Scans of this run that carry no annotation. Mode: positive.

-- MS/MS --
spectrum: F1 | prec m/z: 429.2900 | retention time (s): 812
• peak 93.068 100.0
• peak 120.054 79.2
• peak 141.956 100.0
• peak 157.104 87.5
• peak 235.157 79.2
• peak 236.962 83.4
• peak 259.132 100.0
• peak 300.372 75.0
• peak 340.330 100.0
• peak 347.213 83.4

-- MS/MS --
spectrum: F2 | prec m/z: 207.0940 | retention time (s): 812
• peak 83.056 14.5
• peak 83.060 47.3
• peak 107.060 13.2
• peak 107.067 26.1
• peak 124.091 92.3
• peak 125.090 11.5
• peak 148.086 100.0
• peak 148.094 26.7
• peak 165.109 12.2
• peak 165.117 13.3

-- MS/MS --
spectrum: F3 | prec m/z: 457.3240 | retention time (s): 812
• peak 171.124 32.4
• peak 261.130 24.3
• peak 263.143 37.3
• peak 275.114 19.5
• peak 295.171 21.1
• peak 297.841 27.6
• peak 324.160 21.1
• peak 425.226 19.5
• peak 439.396 20.3
• peak 457.326 100.0

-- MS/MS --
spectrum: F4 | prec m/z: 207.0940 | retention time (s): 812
• peak 83.057 11.8
• peak 83.062 40.3
• peak 95.052 9.9
• peak 106.066 16.9
• peak 124.085 38.3
• peak 124.094 45.1
• peak 148.089 100.0
• peak 149.092 12.2
• peak 165.110 16.2
• peak 166.104 15.7

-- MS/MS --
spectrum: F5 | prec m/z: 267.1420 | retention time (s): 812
• peak 79.052 4.4
• peak 80.974 32.1
• peak 81.073 10.0
• peak 98.097 6.7
• peak 98.982 100.0
• peak 98.990 57.8
• peak 151.114 4.9
• peak 164.077 4.4
• peak 190.129 4.9
• peak 226.122 6.0

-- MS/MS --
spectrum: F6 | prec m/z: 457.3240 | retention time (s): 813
• peak 135.083 100.0
• peak 234.113 81.0
• peak 251.162 59.6
• peak 275.109 59.6
• peak 292.181 47.6
• peak 318.132 59.6
• peak 339.196 42.9
• peak 360.305 47.6

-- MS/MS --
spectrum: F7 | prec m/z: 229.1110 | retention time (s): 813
• peak 68.994 4.4
• peak 107.061 13.3
• peak 123.118 4.4
• peak 143.065 12.2
• peak 148.087 100.0
• peak 160.044 6.0
• peak 188.059 4.9
• peak 201.089 8.7
• peak 225.871 4.9

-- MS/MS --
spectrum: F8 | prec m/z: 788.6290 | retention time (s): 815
• peak 253.950 2.5
• peak 491.378 5.1
• peak 504.342 4.9
• peak 645.385 4.4
• peak 670.340 3.6
• peak 688.964 2.9
• peak 743.564 2.5
• peak 788.640 100.0

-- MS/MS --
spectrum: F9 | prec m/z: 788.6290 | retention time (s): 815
• peak 117.085 3.7
• peak 177.116 5.2
• peak 298.266 3.9
• peak 495.368 4.1
• peak 505.346 3.9
• peak 747.905 4.1
• peak 788.631 100.0

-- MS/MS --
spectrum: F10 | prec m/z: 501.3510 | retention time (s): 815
• peak 132.070 13.2
• peak 133.061 11.2
• peak 135.086 19.0
• peak 136.064 13.2
• peak 277.159 20.5
• peak 277.174 11.2
• peak 295.155 9.7
• peak 295.178 100.0
• peak 344.133 10.2
• peak 394.270 9.7

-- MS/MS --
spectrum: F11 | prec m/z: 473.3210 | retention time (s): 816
• peak 257.078 51.4
• peak 266.988 48.6
• peak 345.092 64.9
• peak 447.245 48.6
• peak 447.264 100.0
• peak 458.098 75.7

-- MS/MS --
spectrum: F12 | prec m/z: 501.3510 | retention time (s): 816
• peak 135.080 29.9
• peak 135.088 10.3
• peak 175.095 13.9
• peak 181.069 11.8
• peak 223.106 11.3
• peak 275.113 10.8
• peak 277.169 12.3
• peak 295.171 100.0
• peak 459.974 12.3
• peak 491.908 20.5

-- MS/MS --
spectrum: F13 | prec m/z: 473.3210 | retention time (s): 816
• peak 88.040 51.4
• peak 117.026 67.5
• peak 149.023 97.3
• peak 166.063 86.5
• peak 229.909 64.9
• peak 306.123 48.6
• peak 347.137 78.4
• peak 409.348 56.8
• peak 425.274 100.0

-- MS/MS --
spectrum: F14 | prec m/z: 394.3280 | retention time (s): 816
• peak 89.066 53.8
• peak 107.060 42.3
• peak 142.941 84.7
• peak 195.123 36.6
• peak 219.146 48.1
• peak 234.169 100.0
• peak 301.170 88.5
• peak 323.274 67.3
• peak 352.201 51.9
• peak 386.837 38.5

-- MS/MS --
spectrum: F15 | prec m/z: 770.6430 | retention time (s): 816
• peak 213.112 25.6
• peak 213.123 41.8
• peak 313.287 27.8
• peak 469.345 23.8
• peak 469.362 58.3
• peak 497.377 35.8
• peak 497.389 100.0
• peak 498.402 55.6
• peak 579.541 59.1
• peak 580.547 30.1

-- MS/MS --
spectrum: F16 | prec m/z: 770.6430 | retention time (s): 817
• peak 213.112 89.4
• peak 469.353 100.0
• peak 497.380 50.0
• peak 497.398 14.7
• peak 498.399 14.2
• peak 579.528 47.8
• peak 579.562 10.6
• peak 580.539 24.7
• peak 735.592 12.5
• peak 735.625 13.9

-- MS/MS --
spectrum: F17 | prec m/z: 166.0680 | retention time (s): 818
• peak 83.064 12.8
• peak 92.041 10.1
• peak 107.059 12.0
• peak 107.067 6.8
• peak 107.073 8.2
• peak 123.082 16.1
• peak 124.087 100.0
• peak 124.094 30.5
• peak 148.094 7.6
• peak 150.126 7.1

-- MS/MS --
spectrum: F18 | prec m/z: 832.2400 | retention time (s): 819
• peak 221.086 10.2
• peak 267.013 9.6
• peak 281.053 32.6
• peak 295.096 9.7
• peak 355.066 59.3
• peak 355.079 100.0
• peak 356.068 30.2
• peak 429.089 20.9
• peak 633.314 11.2
• peak 832.246 39.8

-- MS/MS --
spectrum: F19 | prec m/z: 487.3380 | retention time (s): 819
• peak 135.079 11.2
• peak 314.766 11.2
• peak 487.340 100.0

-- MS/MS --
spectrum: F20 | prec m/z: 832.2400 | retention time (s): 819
• peak 221.081 25.9
• peak 281.045 19.6
• peak 281.056 20.3
• peak 282.052 18.5
• peak 355.062 56.5
• peak 355.075 100.0
• peak 415.097 26.4
• peak 429.087 26.8
• peak 503.109 23.8
• peak 797.566 29.5

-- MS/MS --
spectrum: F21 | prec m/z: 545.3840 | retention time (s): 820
• peak 155.148 40.4
• peak 245.134 38.3
• peak 267.275 57.5
• peak 280.112 49.0
• peak 421.785 68.1
• peak 426.296 100.0
• peak 468.279 51.1
• peak 500.265 40.4

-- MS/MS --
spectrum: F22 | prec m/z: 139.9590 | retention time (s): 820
• peak 58.025 8.0
• peak 62.960 5.8
• peak 70.069 4.6
• peak 80.974 39.3
• peak 80.980 6.0
• peak 98.984 5.1
• peak 100.072 48.3
• peak 100.077 100.0
• peak 115.050 5.8
• peak 138.054 4.9

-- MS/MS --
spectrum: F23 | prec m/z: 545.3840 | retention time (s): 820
• peak 131.069 84.1
• peak 152.054 45.4
• peak 173.125 43.2
• peak 296.167 40.9
• peak 327.249 100.0
• peak 427.438 61.4
• peak 500.285 79.6
• peak 518.263 59.1
• peak 538.635 45.4

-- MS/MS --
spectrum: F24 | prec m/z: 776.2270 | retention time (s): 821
• peak 281.052 30.7
• peak 297.083 12.9
• peak 341.020 12.6
• peak 355.069 58.3
• peak 356.073 13.0
• peak 371.103 100.0
• peak 372.104 25.1
• peak 429.090 37.1
• peak 445.122 30.9
• peak 503.107 10.4

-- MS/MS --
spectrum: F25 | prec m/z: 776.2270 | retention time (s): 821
• peak 223.065 15.6
• peak 281.052 36.4
• peak 297.083 13.0
• peak 355.070 69.8
• peak 356.071 12.5
• peak 371.102 100.0
• peak 372.102 19.1
• peak 429.090 38.1
• peak 430.092 10.5
• peak 445.120 26.2

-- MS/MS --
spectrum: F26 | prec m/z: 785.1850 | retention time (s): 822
• peak 438.911 1.8
• peak 509.100 1.4
• peak 512.400 2.7
• peak 521.452 1.5
• peak 552.490 2.3
• peak 603.582 1.4
• peak 606.374 1.4
• peak 697.607 1.8
• peak 760.772 2.7
• peak 785.186 100.0

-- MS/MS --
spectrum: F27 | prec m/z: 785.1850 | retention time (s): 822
• peak 192.139 1.0
• peak 284.190 1.0
• peak 307.259 1.1
• peak 321.075 1.6
• peak 375.118 1.0
• peak 465.386 1.1
• peak 552.512 1.1
• peak 651.770 1.2
• peak 777.132 1.4
• peak 785.194 100.0

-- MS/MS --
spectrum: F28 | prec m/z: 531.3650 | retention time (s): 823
• peak 183.172 39.6
• peak 195.121 67.9
• peak 295.184 100.0
• peak 463.451 54.7
• peak 484.303 34.0
• peak 514.295 51.0
• peak 515.346 58.5

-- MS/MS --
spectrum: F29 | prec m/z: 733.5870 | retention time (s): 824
• peak 137.133 3.6
• peak 177.120 3.0
• peak 178.105 2.7
• peak 238.187 3.9
• peak 249.214 3.1
• peak 411.284 2.7
• peak 551.492 3.0
• peak 678.407 3.3
• peak 715.698 7.0
• peak 733.598 100.0

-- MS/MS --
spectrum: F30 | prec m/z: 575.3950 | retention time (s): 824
• peak 221.084 69.2
• peak 265.182 100.0
• peak 549.063 76.9

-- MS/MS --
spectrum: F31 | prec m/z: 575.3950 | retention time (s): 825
• peak 133.103 100.0
• peak 193.127 76.0
• peak 245.225 80.0
• peak 499.378 88.0

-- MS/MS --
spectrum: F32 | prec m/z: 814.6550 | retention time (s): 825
• peak 121.100 6.7
• peak 255.205 6.7
• peak 347.125 13.0
• peak 498.445 8.6
• peak 655.431 6.7
• peak 732.997 7.3
• peak 780.661 13.0
• peak 787.584 7.9
• peak 797.789 12.7
• peak 814.655 100.0

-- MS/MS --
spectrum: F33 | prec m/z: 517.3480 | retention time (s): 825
• peak 131.090 55.4
• peak 145.100 30.8
• peak 147.076 100.0
• peak 169.102 50.7
• peak 201.092 35.4
• peak 243.218 38.4
• peak 401.233 30.8
• peak 433.231 30.8
• peak 435.959 30.8
• peak 436.152 27.7

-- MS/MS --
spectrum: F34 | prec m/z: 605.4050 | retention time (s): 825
• peak 252.108 100.0
• peak 287.305 36.7
• peak 326.977 47.0
• peak 438.232 38.8
• peak 438.255 42.9
• peak 495.266 61.2
• peak 521.376 36.7

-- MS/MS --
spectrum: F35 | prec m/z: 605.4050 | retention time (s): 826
• peak 189.147 71.4
• peak 311.331 67.8
• peak 490.334 71.4
• peak 493.256 71.4
• peak 588.594 75.0
• peak 589.340 100.0

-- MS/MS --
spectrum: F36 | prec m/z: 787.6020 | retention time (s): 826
• peak 115.107 52.9
• peak 281.214 52.9
• peak 457.427 73.5
• peak 458.097 67.6
• peak 511.417 58.8
• peak 524.430 94.1
• peak 533.383 73.5
• peak 538.727 76.5
• peak 769.516 100.0
• peak 774.524 73.5

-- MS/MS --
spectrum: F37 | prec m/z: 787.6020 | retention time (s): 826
• peak 209.074 3.3
• peak 210.081 2.3
• peak 293.186 2.4
• peak 296.213 2.3
• peak 421.370 2.0
• peak 466.000 6.1
• peak 514.383 2.7
• peak 679.550 2.0
• peak 751.960 2.2
• peak 787.605 100.0

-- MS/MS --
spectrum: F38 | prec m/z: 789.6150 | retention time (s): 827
• peak 281.259 5.1
• peak 501.425 3.8
• peak 520.385 3.6
• peak 524.743 3.8
• peak 525.472 3.5
• peak 553.879 5.4
• peak 592.387 8.4
• peak 699.516 16.6
• peak 726.506 3.5
• peak 789.625 100.0

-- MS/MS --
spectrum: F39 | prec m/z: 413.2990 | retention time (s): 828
• peak 158.109 47.6
• peak 325.119 38.1
• peak 330.860 57.2
• peak 364.094 36.5
• peak 373.175 100.0
• peak 395.203 33.3

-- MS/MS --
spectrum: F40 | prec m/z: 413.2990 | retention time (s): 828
• peak 115.072 31.3
• peak 153.091 29.8
• peak 183.145 37.3
• peak 217.969 43.3
• peak 219.177 49.2
• peak 221.087 31.3
• peak 289.824 32.8
• peak 330.847 34.3
• peak 372.160 100.0
• peak 373.172 31.3

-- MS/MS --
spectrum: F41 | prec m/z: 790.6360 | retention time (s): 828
• peak 127.077 7.0
• peak 152.106 9.6
• peak 285.139 10.0
• peak 416.323 5.3
• peak 497.279 5.7
• peak 508.391 4.5
• peak 601.538 6.0
• peak 666.923 5.3
• peak 710.462 5.7
• peak 790.626 100.0

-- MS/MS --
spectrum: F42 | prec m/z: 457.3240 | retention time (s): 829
• peak 147.064 87.0
• peak 205.155 78.2
• peak 275.108 100.0
• peak 315.159 78.2
• peak 331.141 91.3
• peak 385.132 82.6
• peak 417.253 78.2
• peak 440.239 82.6

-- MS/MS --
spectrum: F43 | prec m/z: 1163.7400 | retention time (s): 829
• peak 794.791 44.9
• peak 900.101 27.9
• peak 1079.254 34.0
• peak 1122.956 27.9
• peak 1143.467 27.9
• peak 1146.966 29.4
• peak 1163.756 100.0

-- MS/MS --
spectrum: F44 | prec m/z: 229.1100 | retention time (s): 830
• peak 74.102 11.1
• peak 85.028 4.7
• peak 93.070 5.0
• peak 107.064 10.9
• peak 117.074 5.9
• peak 131.065 6.1
• peak 147.100 5.0
• peak 148.089 100.0
• peak 172.066 5.4
• peak 188.087 6.8

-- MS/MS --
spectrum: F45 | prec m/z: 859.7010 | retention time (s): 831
• peak 120.085 7.5
• peak 198.131 6.9
• peak 441.305 21.0
• peak 527.155 26.3
• peak 728.508 7.5
• peak 785.478 6.3
• peak 797.593 5.7
• peak 815.815 6.0
• peak 819.957 7.2
• peak 859.696 100.0

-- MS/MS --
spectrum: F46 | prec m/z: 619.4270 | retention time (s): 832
• peak 123.120 81.8
• peak 287.206 81.8
• peak 304.124 100.0
• peak 521.545 60.6

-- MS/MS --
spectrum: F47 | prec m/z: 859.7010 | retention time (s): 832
• peak 217.199 57.1
• peak 239.192 50.0
• peak 253.196 59.5
• peak 311.302 64.3
• peak 441.295 100.0
• peak 615.512 64.3
• peak 701.454 90.5
• peak 775.616 52.4
• peak 838.173 73.8
• peak 858.123 95.2

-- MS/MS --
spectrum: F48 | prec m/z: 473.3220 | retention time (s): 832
• peak 91.053 45.8
• peak 113.093 37.5
• peak 136.088 39.6
• peak 209.240 54.2
• peak 315.146 43.8
• peak 362.187 37.5
• peak 427.332 100.0

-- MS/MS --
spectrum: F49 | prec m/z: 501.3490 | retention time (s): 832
• peak 135.080 35.3
• peak 179.053 7.3
• peak 249.221 7.3
• peak 293.169 13.4
• peak 295.160 14.2
• peak 295.180 100.0
• peak 317.229 10.1
• peak 319.138 7.3
• peak 427.799 28.8
• peak 484.231 11.0

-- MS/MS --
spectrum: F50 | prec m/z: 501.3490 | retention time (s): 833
• peak 123.117 10.8
• peak 135.077 13.2
• peak 165.040 36.7
• peak 277.154 27.7
• peak 277.166 100.0
• peak 295.174 98.0
• peak 295.188 43.2
• peak 295.335 10.8
• peak 317.954 22.9
• peak 488.155 14.4

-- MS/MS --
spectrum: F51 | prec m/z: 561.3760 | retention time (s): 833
• peak 210.160 100.0
• peak 410.338 53.0

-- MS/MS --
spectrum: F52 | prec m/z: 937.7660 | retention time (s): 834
• peak 243.163 100.0
• peak 311.291 50.0
• peak 807.656 47.6
• peak 834.918 42.9
• peak 895.961 59.5

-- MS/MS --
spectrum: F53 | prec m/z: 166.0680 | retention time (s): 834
• peak 83.060 21.4
• peak 93.078 12.3
• peak 95.064 11.0
• peak 107.060 23.4
• peak 107.068 14.4
• peak 107.083 7.0
• peak 123.082 8.6
• peak 124.083 46.5
• peak 124.091 100.0
• peak 152.096 13.2

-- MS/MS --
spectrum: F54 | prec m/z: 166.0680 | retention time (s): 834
• peak 69.043 8.3
• peak 83.063 4.5
• peak 84.060 6.3
• peak 92.049 10.3
• peak 95.087 5.5
• peak 108.067 4.8
• peak 123.080 10.3
• peak 124.088 100.0
• peak 124.945 9.3
• peak 125.086 6.0

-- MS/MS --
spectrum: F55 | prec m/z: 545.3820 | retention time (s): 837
• peak 279.094 35.5
• peak 347.146 35.5
• peak 397.055 37.1
• peak 403.331 100.0
• peak 463.206 30.6
• peak 472.268 30.6
• peak 475.064 32.3
• peak 485.313 32.3
• peak 500.287 66.1
• peak 518.336 72.6

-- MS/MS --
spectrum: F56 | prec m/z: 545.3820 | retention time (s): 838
• peak 170.120 58.9
• peak 171.095 61.8
• peak 279.193 64.7
• peak 351.959 52.9
• peak 454.304 100.0
• peak 500.294 52.9
• peak 527.485 58.9

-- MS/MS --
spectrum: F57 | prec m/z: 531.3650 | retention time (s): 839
• peak 226.123 100.0
• peak 350.339 54.5
• peak 377.320 60.6
• peak 473.354 69.7

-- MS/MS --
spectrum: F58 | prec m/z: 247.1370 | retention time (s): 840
• peak 93.072 6.9
• peak 107.070 12.0
• peak 120.083 9.9
• peak 124.086 100.0
• peak 124.095 29.2
• peak 148.083 30.1
• peak 148.094 11.7
• peak 166.089 10.2
• peak 167.127 13.5
• peak 207.036 13.1

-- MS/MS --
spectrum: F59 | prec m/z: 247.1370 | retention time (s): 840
• peak 124.090 100.0
• peak 125.095 18.8
• peak 141.017 19.3
• peak 148.090 15.4
• peak 149.093 6.5
• peak 163.098 7.2
• peak 165.139 13.7
• peak 201.052 6.5
• peak 202.062 6.7
• peak 207.037 9.1

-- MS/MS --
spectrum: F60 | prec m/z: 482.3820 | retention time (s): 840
• peak 89.060 15.0
• peak 89.067 11.2
• peak 133.094 12.3
• peak 171.107 6.7
• peak 177.112 14.5
• peak 196.122 7.8
• peak 200.207 6.7
• peak 441.299 100.0
• peak 442.298 10.7
• peak 442.319 8.5

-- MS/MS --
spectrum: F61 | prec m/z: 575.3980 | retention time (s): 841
• peak 163.113 92.3
• peak 189.166 69.2
• peak 379.128 88.4
• peak 418.185 100.0
• peak 474.277 76.9
• peak 534.552 76.9

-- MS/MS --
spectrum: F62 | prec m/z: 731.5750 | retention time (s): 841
• peak 133.090 7.5
• peak 181.085 7.5
• peak 195.008 12.9
• peak 277.116 7.8
• peak 445.250 23.8
• peak 503.326 6.6
• peak 576.415 6.3
• peak 584.439 6.9
• peak 672.946 24.7
• peak 731.584 100.0

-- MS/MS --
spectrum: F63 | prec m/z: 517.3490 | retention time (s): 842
• peak 111.116 26.7
• peak 147.063 22.9
• peak 175.112 22.9
• peak 281.038 22.9
• peak 281.056 25.4
• peak 307.237 26.7
• peak 334.325 29.2
• peak 462.239 22.9
• peak 517.352 100.0

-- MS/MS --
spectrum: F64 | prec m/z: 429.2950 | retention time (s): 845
• peak 121.109 43.1
• peak 174.046 41.2
• peak 203.029 100.0
• peak 205.160 39.2
• peak 221.094 39.2
• peak 261.148 98.0
• peak 299.139 37.2
• peak 312.113 56.9
• peak 342.002 47.0
• peak 411.178 41.2

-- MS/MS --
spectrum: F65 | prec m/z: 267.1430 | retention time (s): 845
• peak 98.983 100.0
• peak 98.989 36.6
• peak 132.092 6.1
• peak 136.066 7.4
• peak 143.087 6.1
• peak 164.122 6.4
• peak 168.052 5.5

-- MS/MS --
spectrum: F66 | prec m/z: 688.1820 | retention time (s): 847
• peak 222.095 19.4
• peak 223.087 33.2
• peak 343.043 25.5
• peak 345.009 24.7
• peak 357.055 25.9
• peak 430.089 22.7
• peak 431.074 48.8
• peak 432.101 23.1
• peak 433.095 100.0
• peak 434.087 30.8

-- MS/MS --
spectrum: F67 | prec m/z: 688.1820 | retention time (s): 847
• peak 221.085 45.9
• peak 282.077 34.2
• peak 343.012 40.6
• peak 357.074 56.3
• peak 431.086 98.1
• peak 432.088 100.0
• peak 433.069 31.8
• peak 433.094 31.0
• peak 434.076 26.6
• peak 434.097 28.7

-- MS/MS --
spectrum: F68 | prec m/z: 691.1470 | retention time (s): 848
• peak 115.954 51.0
• peak 133.091 44.9
• peak 189.815 38.8
• peak 224.071 47.0
• peak 388.100 51.0
• peak 429.099 100.0
• peak 435.087 40.8
• peak 489.339 42.9
• peak 563.682 40.8
• peak 664.959 73.5

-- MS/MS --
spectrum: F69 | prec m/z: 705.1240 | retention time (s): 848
• peak 122.067 11.7
• peak 174.038 12.3
• peak 297.274 5.2
• peak 427.065 5.2
• peak 572.444 5.2
• peak 607.397 6.5
• peak 607.415 8.1
• peak 631.451 5.0
• peak 663.459 10.7
• peak 705.127 100.0

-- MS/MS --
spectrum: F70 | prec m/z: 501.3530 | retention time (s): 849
• peak 80.023 20.8
• peak 135.087 50.9
• peak 143.085 19.7
• peak 143.093 21.8
• peak 167.056 24.9
• peak 295.167 56.9
• peak 295.179 100.0
• peak 314.207 26.0
• peak 460.113 28.1
• peak 461.400 27.0

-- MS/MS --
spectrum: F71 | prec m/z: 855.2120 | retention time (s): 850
• peak 186.124 2.0
• peak 270.007 1.6
• peak 299.087 2.3
• peak 356.068 1.9
• peak 357.074 2.1
• peak 375.125 2.4
• peak 412.331 2.3
• peak 432.090 2.2
• peak 535.446 1.8
• peak 855.210 100.0

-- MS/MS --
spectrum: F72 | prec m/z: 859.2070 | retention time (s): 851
• peak 339.105 1.4
• peak 433.237 1.6
• peak 437.214 1.5
• peak 441.286 1.4
• peak 485.468 1.8
• peak 659.480 1.4
• peak 791.628 1.6
• peak 812.612 1.7
• peak 857.082 1.6
• peak 859.208 100.0

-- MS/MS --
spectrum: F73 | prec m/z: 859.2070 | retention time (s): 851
• peak 90.090 1.3
• peak 441.279 1.0
• peak 441.301 1.0
• peak 561.397 1.4
• peak 568.192 1.7
• peak 775.615 1.1
• peak 813.596 1.0
• peak 823.608 1.1
• peak 859.207 100.0

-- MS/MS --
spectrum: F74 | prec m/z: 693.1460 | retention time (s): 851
• peak 437.084 21.7
• peak 438.093 50.6
• peak 473.240 21.7
• peak 480.356 30.1
• peak 522.033 22.9
• peak 563.404 98.9
• peak 612.965 21.7
• peak 630.157 100.0
• peak 651.914 51.8
• peak 657.467 25.3

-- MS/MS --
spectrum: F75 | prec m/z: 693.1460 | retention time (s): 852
• peak 174.799 2.5
• peak 342.004 2.7
• peak 435.809 2.7
• peak 437.082 3.5
• peak 619.415 2.2
• peak 693.148 100.0

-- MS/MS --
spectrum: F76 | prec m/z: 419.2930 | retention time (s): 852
• peak 127.148 4.5
• peak 149.024 20.0
• peak 149.032 6.0
• peak 400.984 100.0
• peak 401.992 60.1

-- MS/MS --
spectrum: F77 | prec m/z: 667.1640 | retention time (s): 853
• peak 207.026 14.4
• peak 333.664 11.7
• peak 341.011 26.6
• peak 341.028 71.0
• peak 342.014 21.1
• peak 342.030 20.2
• peak 355.060 23.6
• peak 400.985 11.7
• peak 429.093 100.0
• peak 430.093 22.5

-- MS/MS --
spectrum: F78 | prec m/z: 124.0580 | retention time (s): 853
• peak 83.061 100.0
• peak 107.060 39.7
• peak 107.065 10.9

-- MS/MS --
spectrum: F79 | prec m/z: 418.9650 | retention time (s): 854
• peak 149.027 39.5
• peak 149.033 13.3
• peak 150.027 4.3
• peak 171.137 4.7
• peak 221.085 5.9
• peak 400.987 100.0
• peak 401.978 10.2
• peak 401.995 38.8
• peak 402.248 4.7
• peak 402.964 6.7

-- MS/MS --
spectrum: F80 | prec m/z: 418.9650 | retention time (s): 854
• peak 149.023 22.6
• peak 400.986 100.0
• peak 401.987 13.8

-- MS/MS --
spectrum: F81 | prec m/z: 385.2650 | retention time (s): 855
• peak 75.044 32.9
• peak 108.078 50.9
• peak 165.068 47.9
• peak 209.080 32.9
• peak 232.960 31.4
• peak 243.064 38.9
• peak 339.149 50.9
• peak 341.019 29.9
• peak 344.027 67.4
• peak 345.021 100.0

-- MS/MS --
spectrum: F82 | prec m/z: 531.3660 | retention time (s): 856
• peak 64.982 96.2
• peak 135.081 76.9
• peak 259.011 73.1
• peak 296.174 76.9
• peak 316.190 80.7
• peak 319.340 100.0
• peak 475.012 84.6
• peak 492.962 76.9

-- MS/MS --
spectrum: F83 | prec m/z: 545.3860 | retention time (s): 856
• peak 218.125 12.1
• peak 322.190 27.5
• peak 423.790 26.8
• peak 455.281 16.8
• peak 492.160 16.1
• peak 535.167 12.1
• peak 545.387 100.0

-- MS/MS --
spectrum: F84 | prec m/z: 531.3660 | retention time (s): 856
• peak 97.104 73.1
• peak 157.096 76.9
• peak 176.146 69.2
• peak 271.086 84.6
• peak 296.188 80.8
• peak 420.757 100.0
• peak 445.199 73.1

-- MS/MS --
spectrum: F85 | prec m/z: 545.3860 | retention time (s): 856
• peak 545.328 4.1
• peak 545.354 4.5
• peak 545.401 100.0
• peak 545.428 12.8
• peak 545.492 29.1

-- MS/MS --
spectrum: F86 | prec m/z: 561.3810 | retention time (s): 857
• peak 253.008 40.0
• peak 404.351 55.5
• peak 443.030 42.2
• peak 475.011 100.0
• peak 476.335 46.7
• peak 517.292 40.0
• peak 523.306 48.9
• peak 544.117 55.5
• peak 546.964 42.2

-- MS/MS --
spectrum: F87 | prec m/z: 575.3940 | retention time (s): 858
• peak 116.991 69.6
• peak 232.983 100.0
• peak 413.212 52.2
• peak 557.473 50.7
• peak 564.631 27.5

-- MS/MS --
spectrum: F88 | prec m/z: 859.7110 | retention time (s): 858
• peak 255.139 3.4
• peak 361.258 5.8
• peak 441.296 11.4
• peak 442.305 8.2
• peak 559.353 3.1
• peak 694.506 3.4
• peak 770.519 3.2
• peak 775.607 4.1
• peak 786.511 8.0
• peak 859.699 100.0

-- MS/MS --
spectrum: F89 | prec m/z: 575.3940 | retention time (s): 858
• peak 110.098 53.2
• peak 187.158 100.0
• peak 321.123 29.0
• peak 416.254 29.0
• peak 487.442 33.9
• peak 492.927 32.3
• peak 535.440 30.7

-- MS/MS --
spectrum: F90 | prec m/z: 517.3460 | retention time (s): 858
• peak 135.086 78.9
• peak 216.144 100.0
• peak 326.961 47.4
• peak 373.200 60.5
• peak 474.991 52.6
• peak 475.993 55.3

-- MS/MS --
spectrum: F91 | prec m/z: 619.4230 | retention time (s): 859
• peak 150.072 20.8
• peak 257.183 13.2
• peak 576.039 16.0
• peak 619.417 100.0

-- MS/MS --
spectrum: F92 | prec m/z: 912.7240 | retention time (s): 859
• peak 283.042 5.3
• peak 431.065 5.3
• peak 582.509 8.2
• peak 591.234 7.3
• peak 912.732 100.0

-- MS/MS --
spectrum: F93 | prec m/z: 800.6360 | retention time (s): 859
• peak 59.061 11.1
• peak 250.137 7.1
• peak 283.217 7.5
• peak 403.396 7.5
• peak 544.389 7.1
• peak 584.966 8.7
• peak 641.636 7.9
• peak 718.968 8.3
• peak 755.705 11.5
• peak 800.630 100.0

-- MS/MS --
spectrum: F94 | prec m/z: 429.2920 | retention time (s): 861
• peak 116.059 47.8
• peak 171.065 52.2
• peak 191.064 39.1
• peak 242.048 43.5
• peak 281.170 39.1
• peak 343.028 52.2
• peak 349.239 100.0
• peak 365.134 60.9
• peak 400.935 43.5
• peak 429.291 52.2

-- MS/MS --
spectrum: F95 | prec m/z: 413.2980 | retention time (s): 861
• peak 78.955 37.5
• peak 161.017 32.9
• peak 253.155 67.0
• peak 288.173 22.7
• peak 326.970 23.9
• peak 355.073 54.5
• peak 413.295 100.0

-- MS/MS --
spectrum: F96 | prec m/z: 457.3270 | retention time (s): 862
• peak 158.962 51.4
• peak 261.137 57.1
• peak 288.177 62.9
• peak 400.971 77.1
• peak 416.256 100.0

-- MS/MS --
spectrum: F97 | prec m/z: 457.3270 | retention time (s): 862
• peak 185.042 73.1
• peak 189.049 80.8
• peak 278.162 69.3
• peak 448.730 100.0

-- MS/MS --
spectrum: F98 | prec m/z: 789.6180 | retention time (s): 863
• peak 197.063 2.0
• peak 291.180 2.0
• peak 370.312 4.8
• peak 399.194 2.0
• peak 455.458 2.3
• peak 583.665 1.6
• peak 702.488 2.5
• peak 716.368 3.6
• peak 775.815 1.3
• peak 789.621 100.0

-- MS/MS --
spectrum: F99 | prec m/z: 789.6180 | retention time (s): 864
• peak 538.264 4.9
• peak 579.533 1.8
• peak 593.571 2.8
• peak 601.506 1.4
• peak 601.524 1.4
• peak 669.502 1.5
• peak 751.644 1.5
• peak 753.456 1.8
• peak 763.414 1.5
• peak 789.622 100.0

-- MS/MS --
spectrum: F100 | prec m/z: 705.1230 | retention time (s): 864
• peak 315.680 100.0
• peak 418.809 72.0
• peak 437.308 96.0
• peak 537.505 72.0
• peak 551.320 96.0
• peak 607.388 76.0
• peak 615.572 72.0
• peak 681.935 72.0

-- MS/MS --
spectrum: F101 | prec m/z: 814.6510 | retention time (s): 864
• peak 245.196 4.3
• peak 495.435 3.4
• peak 496.336 3.6
• peak 558.418 10.4
• peak 643.127 3.6
• peak 691.328 3.6
• peak 700.333 4.1
• peak 708.501 3.6
• peak 733.010 3.9
• peak 814.659 100.0

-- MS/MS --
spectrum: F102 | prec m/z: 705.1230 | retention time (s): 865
• peak 243.175 73.1
• peak 299.086 100.0
• peak 383.919 80.8
• peak 613.354 69.2
• peak 622.939 80.8
• peak 637.548 69.2

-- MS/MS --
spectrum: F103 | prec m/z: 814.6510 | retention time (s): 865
• peak 359.078 5.7
• peak 558.424 2.5
• peak 725.513 2.5
• peak 753.778 2.8
• peak 792.879 3.8
• peak 814.659 100.0

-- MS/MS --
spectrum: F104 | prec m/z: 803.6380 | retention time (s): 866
• peak 407.165 7.6
• peak 427.257 8.0
• peak 453.935 4.3
• peak 514.414 7.4
• peak 521.461 5.5
• peak 561.187 4.5
• peak 567.543 3.9
• peak 722.946 4.1
• peak 763.007 6.8
• peak 803.648 100.0

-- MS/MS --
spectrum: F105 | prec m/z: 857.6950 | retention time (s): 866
• peak 194.124 6.7
• peak 244.093 12.7
• peak 504.312 8.3
• peak 599.139 6.4
• peak 601.720 6.4
• peak 676.457 6.4
• peak 785.589 7.3
• peak 800.659 6.7
• peak 841.642 6.7
• peak 857.690 100.0

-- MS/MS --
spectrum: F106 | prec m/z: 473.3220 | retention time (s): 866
• peak 334.306 63.6
• peak 353.153 54.5
• peak 384.288 54.5
• peak 446.237 54.5
• peak 447.274 100.0

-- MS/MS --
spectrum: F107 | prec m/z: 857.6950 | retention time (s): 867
• peak 276.903 5.1
• peak 341.294 5.1
• peak 509.289 5.3
• peak 714.292 6.2
• peak 811.608 7.6
• peak 812.622 16.8
• peak 830.513 7.9
• peak 857.682 100.0

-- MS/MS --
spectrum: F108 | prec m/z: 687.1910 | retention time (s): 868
• peak 221.088 79.9
• peak 341.023 24.8
• peak 342.016 37.0
• peak 356.073 43.5
• peak 357.069 46.4
• peak 430.102 34.3
• peak 431.082 49.9
• peak 431.101 49.7
• peak 432.085 100.0
• peak 433.084 52.1

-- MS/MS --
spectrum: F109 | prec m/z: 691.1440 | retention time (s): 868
• peak 175.133 4.4
• peak 203.025 4.6
• peak 373.111 4.2
• peak 401.408 6.3
• peak 414.203 3.8
• peak 435.083 4.0
• peak 447.078 3.8
• peak 496.047 4.6
• peak 691.154 100.0

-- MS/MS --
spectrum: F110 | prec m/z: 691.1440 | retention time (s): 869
• peak 64.979 5.4
• peak 173.079 3.9
• peak 189.111 4.1
• peak 440.204 3.9
• peak 535.978 4.7
• peak 608.933 3.9
• peak 664.330 9.7
• peak 665.150 5.4
• peak 691.153 100.0

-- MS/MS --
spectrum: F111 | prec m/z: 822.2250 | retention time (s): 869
• peak 147.053 56.1
• peak 274.138 46.3
• peak 297.221 51.2
• peak 356.798 70.7
• peak 425.423 65.9
• peak 699.946 63.4
• peak 738.313 68.3
• peak 740.945 56.1
• peak 753.941 56.1
• peak 778.662 100.0

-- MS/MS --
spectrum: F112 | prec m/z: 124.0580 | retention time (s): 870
• peak 80.053 33.2
• peak 81.053 10.5
• peak 83.061 100.0
• peak 93.061 21.5
• peak 95.069 16.6
• peak 107.059 33.9
• peak 107.066 33.5
• peak 107.074 28.7
• peak 109.074 11.0

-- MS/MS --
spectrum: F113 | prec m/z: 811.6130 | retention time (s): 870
• peak 233.169 45.5
• peak 278.183 63.7
• peak 444.201 56.9
• peak 642.951 54.6
• peak 808.543 100.0

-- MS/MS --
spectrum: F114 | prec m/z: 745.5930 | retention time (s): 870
• peak 195.004 6.0
• peak 286.014 4.8
• peak 463.308 4.8
• peak 479.417 6.3
• peak 489.375 26.8
• peak 551.494 5.2
• peak 619.558 6.3
• peak 700.526 6.9
• peak 703.408 4.8
• peak 745.597 100.0

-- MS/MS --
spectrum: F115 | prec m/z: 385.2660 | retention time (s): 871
• peak 95.008 32.8
• peak 165.097 92.2
• peak 183.023 32.8
• peak 228.171 37.5
• peak 318.063 29.7
• peak 341.183 100.0

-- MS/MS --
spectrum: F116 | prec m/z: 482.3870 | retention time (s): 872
• peak 89.063 5.0
• peak 133.084 10.8
• peak 133.091 14.3
• peak 258.030 6.0
• peak 277.146 5.0
• peak 283.174 8.3
• peak 283.197 6.7
• peak 393.234 7.3
• peak 441.304 100.0
• peak 442.301 14.7

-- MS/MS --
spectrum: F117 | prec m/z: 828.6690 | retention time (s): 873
• peak 70.068 3.5
• peak 149.956 4.5
• peak 306.203 7.1
• peak 378.245 4.5
• peak 524.711 3.5
• peak 571.478 3.7
• peak 590.383 3.5
• peak 594.949 4.9
• peak 787.651 7.9
• peak 828.670 100.0

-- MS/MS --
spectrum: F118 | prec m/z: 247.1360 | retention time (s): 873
• peak 107.059 13.6
• peak 124.086 100.0
• peak 125.086 4.4
• peak 125.091 8.4
• peak 141.012 14.0
• peak 148.090 6.9
• peak 163.099 5.8
• peak 167.120 4.7
• peak 187.035 5.2

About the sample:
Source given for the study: cover crops
Study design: Root exudates of about 19 cover crop species were profiled by untapped LC-MS/MS in data-dependent acquisition mode. Each species has about three replicates, alongside pooled QC and blank samples. The design supports comparing exudate profiles between species.
Preparation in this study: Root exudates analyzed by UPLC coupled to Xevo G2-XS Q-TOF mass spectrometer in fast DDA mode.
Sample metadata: material: root exudate
Title: CoverCrop RootExudates LCMS/MS DDA
Tags: cover crops
MassIVE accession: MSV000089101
